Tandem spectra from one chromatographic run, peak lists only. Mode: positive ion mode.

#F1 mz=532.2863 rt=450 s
	391.242   88
	411.013   123
	418.067   139
	445.141   346
	472.176   246
	488.084   156
	490.757   166
	491.877   125
	496.401   117
	497.302   290
	501.274   251
	502.331   476
	504.233   243
	514.285   999
	515.156   649
	515.945   117
	522.603   116
	523.563   193

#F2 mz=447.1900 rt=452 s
	119.013   279
	120.079   162
	121.072   54
	279.147   47
	297.212   49
	327.145   83
	333.031   51
	353.015   51
	385.129   47
	387.064   53
	405.767   92
	411.209   90
	412.216   48
	417.099   110
	429.159   999
	430.220   257
	431.066   988
	438.365   62

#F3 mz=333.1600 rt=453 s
	122.044   62
	196.108   169
	213.092   323
	233.188   38
	239.089   44
	254.968   52
	263.178   51
	273.078   86
	276.936   46
	285.323   35
	287.186   132
	289.174   70
	291.128   56
	297.100   76
	305.176   53
	314.354   46
	315.133   530
	316.119   999

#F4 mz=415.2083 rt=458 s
	119.061   999
	126.967   63
	132.981   47
	247.099   32
	277.072   74
	279.065   42
	295.062   269
	397.148   159
	398.134   33

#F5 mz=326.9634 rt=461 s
	175.027   53
	232.958   72
	250.971   759
	253.183   74
	255.154   65
	256.102   126
	257.119   46
	267.201   99
	269.155   73
	271.195   40
	281.129   190
	283.096   60
	291.215   62
	296.893   117
	299.246   48
	308.135   119
	309.124   999
	309.973   59

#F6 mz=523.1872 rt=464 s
	184.028   89
	409.223   56
	443.141   199
	451.350   36
	463.066   66
	467.243   80
	477.196   79
	478.390   38
	479.219   77
	487.436   69
	488.182   206
	493.331   66
	495.287   37
	504.575   281
	505.247   989
	506.167   999
	514.410   124
	515.374   40

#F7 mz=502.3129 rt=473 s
	281.091   39
	352.153   47
	361.226   368
	388.145   54
	415.162   141
	442.292   82
	443.147   67
	456.088   64
	458.189   63
	459.235   67
	460.701   98
	467.300   84
	472.157   146
	480.264   87
	484.214   698
	485.257   999
	490.763   46
	493.355   142

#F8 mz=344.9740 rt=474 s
	212.964   35
	233.080   33
	241.069   86
	242.103   45
	271.127   30
	281.090   30
	285.155   88
	288.279   40
	289.070   34
	299.114   68
	309.181   30
	315.085   52
	317.148   53
	326.121   134
	327.119   999
	328.174   124
	328.926   96
	335.951   32

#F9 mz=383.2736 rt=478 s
	165.004   281
	209.001   260
	247.086   119
	269.103   999
	313.106   501
	337.180   67
	365.109   60

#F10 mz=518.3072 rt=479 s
	377.298   132
	404.156   84
	431.201   241
	442.200   423
	455.261   116
	462.270   124
	472.274   120
	474.261   122
	476.933   130
	477.907   228
	482.191   93
	483.162   275
	488.354   180
	500.222   711
	501.139   999
	507.109   197
	509.095   138
	509.851   208

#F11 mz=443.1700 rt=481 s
	110.994   51
	119.012   427
	133.077   82
	158.914   123
	162.988   128
	279.057   93
	291.013   185
	293.082   99
	309.058   999
	383.228   45
	397.184   33
	401.384   36
	402.096   50
	413.224   156
	424.310   42
	425.162   635
	426.137   78
	434.370   39

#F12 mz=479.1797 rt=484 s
	119.013   561
	251.085   381
	279.072   320
	343.142   125
	345.116   58
	361.066   245
	365.050   90
	397.153   320
	419.050   84
	433.273   49
	437.892   52
	438.965   57
	444.236   57
	449.291   99
	461.086   999
	462.045   469
	463.000   78
	470.204   58

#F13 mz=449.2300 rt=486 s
	251.144   31
	294.227   36
	313.168   47
	315.153   138
	335.137   57
	379.207   38
	389.089   111
	393.079   999
	403.131   52
	405.305   34
	408.097   34
	413.272   83
	414.212   35
	419.236   110
	431.229   712
	432.183   715
	433.137   116
	440.540   61

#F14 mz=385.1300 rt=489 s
	165.087   999
	166.080   81
	166.091   455
	181.118   86
	182.123   48
	202.961   74
	209.113   58
	210.117   40
	220.971   101
	247.165   52
	248.168   75
	263.043   45
	269.170   152
	270.173   248

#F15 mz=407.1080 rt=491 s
	198.963   254
	242.953   606
	281.041   67
	325.031   999
	407.108   652

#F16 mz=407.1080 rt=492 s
	243.090   52
	324.997   999
	325.952   37
	347.048   30
	361.142   54
	363.146   31
	371.059   66
	389.149   409
	390.165   85
	407.110   294

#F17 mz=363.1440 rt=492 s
	121.028   55
	149.022   53
	151.071   97
	213.052   37
	225.090   47
	233.148   85
	249.141   43
	251.045   999
	269.077   42
	281.170   71
	293.135   40
	293.169   79
	307.107   850
	317.209   76
	326.963   83
	344.974   671
	345.142   101
	346.974   33

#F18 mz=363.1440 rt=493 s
	149.056   78
	247.055   226
	251.031   61
	265.115   44
	269.014   61
	281.111   49
	293.070   126
	303.137   69
	307.055   972
	317.075   102
	319.124   54
	326.957   300
	327.883   55
	331.150   44
	333.208   58
	335.198   69
	345.073   999
	346.132   114

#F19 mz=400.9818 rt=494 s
	119.048   17
	126.969   10
	195.137   17
	221.149   13
	227.057   14
	233.149   27
	236.934   10
	254.947   41
	281.172   10
	285.121   23
	287.136   32
	311.293   20
	331.162   43
	337.023   13
	365.263   10
	369.051   116
	387.062   125
	400.982   999

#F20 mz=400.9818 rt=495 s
	236.901   93
	265.063   130
	281.117   55
	287.083   111
	311.260   91
	318.992   999
	326.881   40
	331.136   130
	337.025   67
	345.162   61
	355.213   75
	365.298   81
	369.027   501
	371.234   93
	382.325   90
	383.161   469
	384.119   99
	385.928   91

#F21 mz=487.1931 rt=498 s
	119.027   999
	251.135   38
	303.231   33
	351.178   38
	367.105   52
	371.196   33
	415.186   31
	441.331   61
	443.163   62
	451.180   59
	457.285   40
	469.195   424
	470.065   165
	478.113   37
	487.193   95

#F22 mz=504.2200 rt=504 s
	385.133   44
	431.193   115
	444.201   31
	469.207   160
	486.094   225
	487.164   999
	495.571   58

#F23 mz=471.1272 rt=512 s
	119.127   131
	357.196   73
	371.158   235
	381.230   94
	399.118   63
	401.202   177
	411.276   99
	415.171   104
	425.162   110
	427.140   71
	435.132   106
	436.334   58
	441.282   454
	443.199   127
	452.500   91
	453.204   999
	454.220   347
	462.338   69

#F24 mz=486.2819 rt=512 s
	101.003   480
	102.127   683
	111.043   529
	119.085   999
	133.064   669
	148.001   553
	164.980   529
	174.967   524
	252.241   465
	263.044   823
	283.350   468
	376.036   504
	399.275   515
	405.376   487
	416.146   530
	433.703   572
	462.924   629
	477.376   506

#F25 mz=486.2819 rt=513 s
	263.112   67
	357.135   90
	372.195   70
	399.224   223
	410.244   69
	413.241   155
	416.337   111
	426.379   61
	430.126   79
	440.213   93
	441.249   92
	442.236   89
	444.828   63
	451.257   152
	456.374   65
	468.231   999
	469.215   870
	477.513   304

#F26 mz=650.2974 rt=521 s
	183.140   105
	412.039   111
	439.118   358
	457.232   140
	465.453   122
	469.238   126
	541.293   112
	559.194   105
	569.222   216
	587.345   353
	605.433   179
	606.302   326
	607.281   137
	615.208   999
	632.300   766
	633.243   621
	634.252   139
	641.333   130

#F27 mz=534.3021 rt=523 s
	393.149   53
	440.169   31
	441.100   31
	455.284   31
	460.180   32
	461.098   34
	474.204   40
	488.233   53
	489.323   38
	490.271   41
	498.367   49
	499.240   391
	516.258   455
	517.210   999
	517.992   107
	525.091   118
	525.905   63
	528.120   38

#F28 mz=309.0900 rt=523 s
	133.064   228
	207.100   48
	235.095   50
	249.110   55
	291.157   999
	309.091   158

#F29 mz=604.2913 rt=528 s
	467.151   37
	469.238   77
	485.188   103
	487.316   55
	513.192   449
	525.250   71
	531.175   146
	543.265   103
	569.259   999
	586.157   53
	587.237   537

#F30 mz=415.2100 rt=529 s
	119.034   999
	126.959   57
	133.013   51
	277.086   68
	279.069   45
	295.072   256
	397.104   205
	398.116   91

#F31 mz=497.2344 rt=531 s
	221.044   33
	222.097   32
	273.077   300
	295.158   37
	349.210   39
	395.159   153
	396.240   70
	397.224   999
	413.243   39
	441.183   612
	451.304   34
	453.226   44
	467.317   48
	469.203   57
	478.374   66
	479.226   465
	480.190   148
	497.237   128

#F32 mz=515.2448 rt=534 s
	303.127   230
	397.278   157
	399.150   56
	413.209   114
	415.303   191
	445.229   52
	455.285   139
	459.223   784
	469.315   154
	471.223   53
	479.096   73
	479.965   106
	485.203   268
	487.298   85
	497.204   999
	498.213   295
	506.228   79
	506.960   108

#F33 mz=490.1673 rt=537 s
	119.044   999
	132.980   261
	149.004   103
	205.055   102
	246.049   154
	265.056   163
	295.047   128
	299.052   87
	340.061   140
	396.142   463
	413.120   266
	427.224   144
	431.252   80
	444.165   186
	447.147   90
	455.249   104
	472.100   936
	473.202   253

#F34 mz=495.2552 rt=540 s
	209.061   71
	219.129   37
	221.057   242
	271.060   54
	277.105   54
	327.134   694
	347.276   51
	377.205   80
	395.211   891
	439.165   86
	449.296   40
	451.300   37
	459.168   37
	465.251   56
	476.577   58
	477.257   999
	478.191   177
	495.252   145

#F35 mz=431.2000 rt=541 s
	119.034   442
	120.028   108
	132.976   62
	135.031   128
	158.902   62
	251.115   101
	267.109   77
	279.089   95
	280.072   84
	281.105   119
	311.200   114
	318.996   219
	320.146   239
	320.909   229
	343.023   69
	373.154   105
	413.187   999
	431.195   75

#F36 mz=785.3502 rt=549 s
	120.965   32
	184.072   420
	187.097   45
	207.996   162
	211.754   31
	299.942   27
	302.868   26
	355.134   126
	395.165   141
	413.175   236
	414.180   34
	453.205   150
	541.220   188
	581.253   143
	599.263   258
	639.293   118
	778.855   26
	785.350   999

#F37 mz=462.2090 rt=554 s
	402.108   42
	416.188   55
	418.269   63
	427.202   85
	431.160   48
	444.150   380
	445.145   999
	452.976   42

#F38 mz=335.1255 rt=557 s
	213.067   41
	233.015   80
	241.047   999
	265.132   123
	289.153   44
	299.148   37
	307.141   34
	317.132   276

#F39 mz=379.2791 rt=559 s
	233.142   47
	265.163   999
	266.096   31
	303.228   127
	309.191   582
	333.223   148
	343.181   52
	349.271   85
	361.172   234
	362.118   70

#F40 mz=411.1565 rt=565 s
	110.983   106
	133.015   799
	196.182   103
	210.139   153
	211.030   161
	237.059   274
	243.055   736
	261.050   209
	265.083   205
	277.142   185
	293.117   413
	305.134   185
	317.084   860
	337.167   86
	355.128   429
	383.186   86
	393.171   999
	394.201   155

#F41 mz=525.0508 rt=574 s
	301.002   77
	341.151   58
	403.050   57
	413.169   56
	433.020   575
	440.254   105
	453.181   74
	465.255   94
	469.223   189
	478.307   77
	479.241   80
	481.162   69
	489.232   107
	490.224   65
	495.272   101
	506.264   370
	507.215   999
	508.156   350

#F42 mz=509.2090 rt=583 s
	107.049   32
	119.085   47
	133.064   54
	135.079   32
	179.107   33
	184.072   91
	210.183   42
	381.163   92
	409.147   52
	424.167   999
	431.189   55
	453.169   433
	461.195   35
	465.183   43
	481.201   58
	491.217   55
	509.210   836

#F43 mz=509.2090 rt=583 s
	300.195   61
	381.142   869
	382.263   59
	409.178   63
	424.199   254
	429.135   59
	449.271   70
	453.173   506
	463.247   113
	465.193   67
	473.261   94
	474.203   156
	479.124   63
	481.275   110
	490.466   124
	491.245   814
	492.170   999
	509.208   366

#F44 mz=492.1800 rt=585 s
	119.050   110
	135.068   83
	151.006   73
	297.053   94
	358.016   128
	398.111   163
	429.137   87
	432.232   114
	436.228   105
	446.208   150
	456.268   84
	457.218   219
	473.363   80
	474.260   870
	475.246   999
	476.033   122
	483.107   276
	483.801   173

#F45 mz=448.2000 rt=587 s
	235.022   125
	297.183   59
	299.142   49
	388.240   56
	391.218   59
	392.136   68
	402.168   65
	404.187   44
	405.232   41
	412.294   52
	413.202   161
	416.228   43
	420.188   77
	429.253   82
	430.198   936
	431.199   999
	432.038   118
	439.325   220

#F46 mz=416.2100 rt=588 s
	119.040   973
	120.015   613
	126.983   87
	132.985   56
	198.992   121
	213.026   219
	278.076   71
	280.063   62
	295.126   165
	296.064   293
	305.062   999
	370.158   48
	380.186   58
	381.161   109
	398.156   651
	399.117   561
	400.990   60
	407.782   55

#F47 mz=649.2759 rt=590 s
	194.092   226
	195.100   527
	260.086   271
	273.095   161
	299.146   229
	302.097   312
	315.104   292
	340.149   359
	354.164   188
	358.159   284
	382.160   141
	412.170   999
	438.219   137
	440.164   463
	454.180   294
	482.173   448
	494.175   103
	512.185   504

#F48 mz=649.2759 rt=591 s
	420.073   139
	476.106   32
	512.148   417
	514.182   319
	530.149   623
	532.185   217
	558.139   999
	559.210   35
	567.683   36
	570.231   38
	576.133   975
	588.255   164
	613.200   31
	614.217   335
	619.490   55
	631.380   188
	632.276   422

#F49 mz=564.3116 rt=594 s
	201.124   41
	387.140   69
	504.293   105
	529.244   163
	546.375   138
	547.307   999

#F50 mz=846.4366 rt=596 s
	415.197   863
	432.166   627
	507.211   246
	563.566   159
	564.341   91
	635.745   85
	647.584   102
	661.630   999
	740.361   117
	759.696   163
	760.887   90
	772.627   81
	793.372   210
	802.450   102
	811.439   335
	827.655   168
	828.411   555
	829.337   401

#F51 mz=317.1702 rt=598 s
	261.060   161
	271.108   172
	279.198   97
	281.158   63
	289.209   69
	299.148   999

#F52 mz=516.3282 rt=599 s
	229.004   333
	271.151   43
	375.293   31
	382.214   33
	415.243   61
	423.251   34
	440.243   61
	442.251   55
	456.233   44
	460.242   113
	470.277   100
	481.197   180
	486.284   51
	488.256   31
	498.171   381
	499.220   999

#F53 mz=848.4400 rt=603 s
	415.182   123
	439.148   227
	649.608   967
	662.622   159
	663.544   480
	671.342   92
	715.223   125
	747.571   280
	761.465   112
	767.154   222
	785.355   260
	788.699   145
	795.313   134
	802.327   134
	804.460   125
	813.154   441
	830.406   999
	831.404   764

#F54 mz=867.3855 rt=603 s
	437.177   999
	453.187   87
	585.524   87
	607.574   89
	807.412   47
	832.333   47
	849.333   232
	850.382   91

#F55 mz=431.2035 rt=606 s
	119.048   294
	135.025   999
	279.073   147
	280.163   43
	281.113   70
	297.084   696
	311.077   31
	413.169   301
	414.166   42

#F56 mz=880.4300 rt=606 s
	449.294   60
	450.202   414
	594.710   77
	665.336   999
	695.621   125
	793.538   177
	809.428   57
	820.510   72
	821.277   62
	824.251   86
	827.505   111
	834.351   85
	836.372   114
	844.460   83
	845.425   868
	862.447   542
	863.431   282
	880.421   529

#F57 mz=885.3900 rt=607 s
	282.940   194
	453.166   754
	454.165   999
	455.147   788
	603.675   85
	623.578   35
	624.555   47
	625.534   484
	850.514   36
	867.432   125
	868.311   69

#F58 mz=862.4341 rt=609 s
	602.866   111
	651.510   374
	655.652   60
	659.644   58
	663.534   104
	677.542   642
	695.460   212
	732.620   58
	757.312   66
	761.497   95
	775.559   118
	809.508   88
	818.480   105
	826.421   111
	827.439   999
	832.249   60
	844.370   561
	845.450   490

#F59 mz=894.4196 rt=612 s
	464.222   134
	571.372   128
	611.652   216
	612.600   385
	634.585   160
	758.383   159
	760.430   247
	818.934   162
	834.641   251
	836.412   101
	841.540   198
	848.446   119
	850.420   164
	858.072   190
	859.570   382
	875.868   113
	876.477   999
	877.437   424

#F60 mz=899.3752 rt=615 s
	411.119   129
	453.225   465
	469.158   228
	579.274   94
	601.339   187
	639.581   582
	657.794   132
	714.570   330
	839.417   165
	841.629   126
	853.299   175
	855.398   163
	856.596   119
	857.353   133
	863.295   233
	864.401   285
	881.373   999
	882.471   644

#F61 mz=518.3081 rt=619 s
	297.020   37
	412.196   38
	424.169   44
	425.096   38
	442.173   47
	444.237   44
	462.229   78
	465.291   43
	472.190   98
	474.248   43
	475.201   39
	482.280   48
	483.257   711
	488.298   35
	499.379   51
	500.228   454
	501.218   999
	509.589   59

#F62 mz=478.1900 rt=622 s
	119.030   780
	120.038   412
	121.006   127
	251.083   192
	252.058   147
	253.085   182
	281.058   108
	328.112   135
	344.161   129
	358.046   197
	415.243   317
	422.153   184
	430.177   131
	432.186   955
	442.326   125
	443.250   148
	460.165   999
	461.181   896

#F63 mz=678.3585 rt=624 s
	184.082   139
	493.267   419
	627.228   32
	642.384   35
	643.354   125
	660.313   213
	661.386   999

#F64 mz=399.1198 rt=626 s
	119.028   328
	132.958   135
	187.079   86
	212.968   126
	249.060   378
	284.080   48
	285.074   270
	297.116   180
	299.112   220
	329.096   229
	339.145   52
	343.180   59
	353.149   126
	355.218   63
	363.158   136
	371.159   75
	381.171   999
	382.188   128

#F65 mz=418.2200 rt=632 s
	91.040   38
	119.029   999
	120.017   968
	121.022   325
	122.092   57
	126.956   74
	127.983   54
	128.932   53
	133.003   48
	133.993   46
	279.130   79
	280.061   83
	282.122   34
	296.077   71
	297.073   249
	298.090   253
	400.241   104
	401.295   34

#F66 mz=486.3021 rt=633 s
	237.149   107
	238.108   108
	249.085   63
	338.177   91
	352.303   67
	410.201   79
	412.289   65
	413.212   163
	426.334   75
	430.167   76
	441.264   72
	442.318   118
	450.361   121
	451.254   722
	454.316   68
	468.311   856
	469.225   999
	477.499   156

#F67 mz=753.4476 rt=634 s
	233.074   239
	279.104   189
	293.130   415
	338.204   33
	339.174   874
	437.176   115
	647.236   40
	690.356   39
	693.389   999
	700.432   35
	707.320   42
	709.398   30
	717.743   40
	718.477   69
	723.381   31
	735.331   303
	736.406   968
	737.399   33

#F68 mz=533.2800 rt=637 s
	119.043   465
	120.019   248
	132.989   402
	235.107   549
	236.094   691
	237.110   320
	243.068   253
	244.071   262
	307.079   478
	308.096   657
	309.089   352
	397.177   233
	398.182   599
	399.175   380
	411.180   290
	412.174   999
	413.173   783
	515.281   444

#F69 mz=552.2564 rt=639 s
	119.958   134
	137.983   455
	415.183   106
	479.220   67
	516.221   116
	517.253   45
	534.258   999
	535.305   225

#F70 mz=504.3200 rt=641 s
	363.235   41
	415.199   187
	417.245   35
	419.233   82
	430.229   69
	458.258   50
	459.295   98
	468.465   51
	469.229   325
	486.331   262
	487.272   999

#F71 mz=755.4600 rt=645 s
	293.307   78
	340.374   75
	341.198   117
	437.204   131
	614.466   97
	621.257   77
	650.387   122
	667.800   72
	681.511   118
	695.448   285
	699.010   103
	709.389   170
	720.432   287
	725.203   121
	727.373   82
	729.527   96
	737.423   999
	738.381   750

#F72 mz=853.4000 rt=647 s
	437.165   674
	438.174   999
	439.179   655
	653.613   52
	654.595   208
	668.566   31
	818.540   30
	835.464   62
	836.482   73

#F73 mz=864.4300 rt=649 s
	450.353   80
	473.229   69
	627.859   98
	653.554   999
	665.486   166
	679.607   489
	744.319   85
	763.430   73
	771.618   88
	804.637   111
	808.415   82
	818.270   83
	821.275   105
	828.740   110
	829.431   191
	846.336   321
	847.556   659
	859.465   80

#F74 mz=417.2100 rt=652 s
	119.085   999
	120.088   624
	121.091   159

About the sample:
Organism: Homo sapiens
MS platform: LTQ Orbitrap Velos
Preparation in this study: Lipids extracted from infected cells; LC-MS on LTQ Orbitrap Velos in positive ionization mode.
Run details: time: 0 h post-infection; material: cells; method: lipidomics, positive ionization, LTQ Orbitrap Velos; strain: 2B4; dose: MOI 5; treatment: mock infection
Data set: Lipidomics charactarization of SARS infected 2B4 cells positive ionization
